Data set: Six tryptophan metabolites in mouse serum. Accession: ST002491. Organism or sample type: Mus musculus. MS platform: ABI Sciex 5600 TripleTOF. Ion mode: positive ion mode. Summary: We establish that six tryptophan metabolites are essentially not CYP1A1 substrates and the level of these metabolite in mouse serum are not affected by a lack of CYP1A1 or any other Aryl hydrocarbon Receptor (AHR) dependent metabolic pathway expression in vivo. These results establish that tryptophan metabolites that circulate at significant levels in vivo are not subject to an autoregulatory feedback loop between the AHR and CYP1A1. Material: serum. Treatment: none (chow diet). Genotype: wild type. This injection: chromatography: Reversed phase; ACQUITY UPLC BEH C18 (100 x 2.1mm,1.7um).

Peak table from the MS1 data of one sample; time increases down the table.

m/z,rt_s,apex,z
229.143,10,3.7e1,-
312.831,13,5.0e1,-
338.860,13,4.3e1,-
132.967,13,3.4e1,-
286.830,16,4.0e1,-
436.339,16,3.9e1,-
307.586,16,3.6e1,-
210.924,16,3.4e1,-
333.811,18,6.2e1,-
348.888,18,6.1e1,-
146.937,18,6.0e1,-
285.850,18,5.8e1,-
301.139,18,5.6e1,-
218.928,18,5.0e1,-
141.982,18,3.9e1,-
177.054,18,3.3e1,-
161.011,18,3.1e1,-
295.855,21,4.6e1,-
177.091,21,4.2e1,-
385.314,21,4.1e1,-
414.269,23,4.0e1,-
53.939,26,4.4e1,-
290.860,26,4.4e1,-
327.079,26,4.4e1,-
170.095,26,3.4e1,-
171.150,26,3.1e1,-
143.115,26,2.9e1,-
279.858,31,8.8e1,-
445.122,31,7.7e1,-
296.863,31,7.3e1,-
333.815,31,5.8e1,-
356.280,31,4.8e1,-
94.965,31,3.7e1,-
248.859,31,3.0e1,-
209.118,31,3.0e1,-
177.950,34,3.2e1,-
330.815,36,4.0e1,-
171.100,36,4.0e1,-
358.203,39,9.4e1,-
371.315,39,8.8e1,-
145.132,39,6.8e1,-
157.966,39,4.9e1,-
313.144,42,1.4e2,-
205.086,42,9.3e1,-
118.944,42,7.9e1,-
132.930,42,6.2e1,-
321.786,42,5.2e1,-
384.310,44,1.5e2,1
341.094,44,6.7e1,-
69.044,44,5.5e1,-
127.972,44,5.5e1,-
275.888,47,3.1e2,-
102.091,47,7.4e1,-
257.248,47,6.8e1,-
69.011,49,4.1e1,-
182.962,52,7.6e2,-
148.003,65,7.9e2,-
365.103,67,1.3e3,-
451.031,67,5.6e2,-
136.046,67,5.5e2,-
162.076,70,6.3e2,-
157.010,78,1.1e3,-
327.127,78,7.9e2,-
405.160,78,6.7e2,-
323.005,78,5.4e2,-
98.984,78,4.5e2,-
164.921,80,2.8e2,-
270.965,80,2.1e2,-
375.054,83,7.7e2,-
204.056,83,6.3e2,-
192.031,83,3.4e2,-
175.118,83,2.4e2,-
333.086,86,1.3e3,-
189.123,86,9.4e2,-
310.971,86,3.9e2,-
149.023,86,1.4e2,-
286.139,88,1.2e3,-
148.097,88,1.2e3,-
56.049,88,1.0e3,-
578.117,88,7.8e2,-
394.991,88,7.1e2,-
53.013,88,6.1e2,-
85.028,88,5.3e2,-
330.073,88,5.1e2,-
194.078,88,3.3e2,-
258.106,88,2.8e2,-
177.993,91,6.7e2,-
382.018,91,6.3e2,-
324.014,91,5.6e2,-
321.999,91,4.9e2,-
469.106,91,4.9e2,-
131.929,91,4.1e2,-
136.012,91,3.2e2,-
175.021,91,2.1e2,-
142.941,91,1.5e2,-
205.987,93,1.0e3,-
113.963,93,4.7e2,-
334.971,93,3.6e2,-
219.017,93,3.3e2,-
131.034,93,2.8e2,-
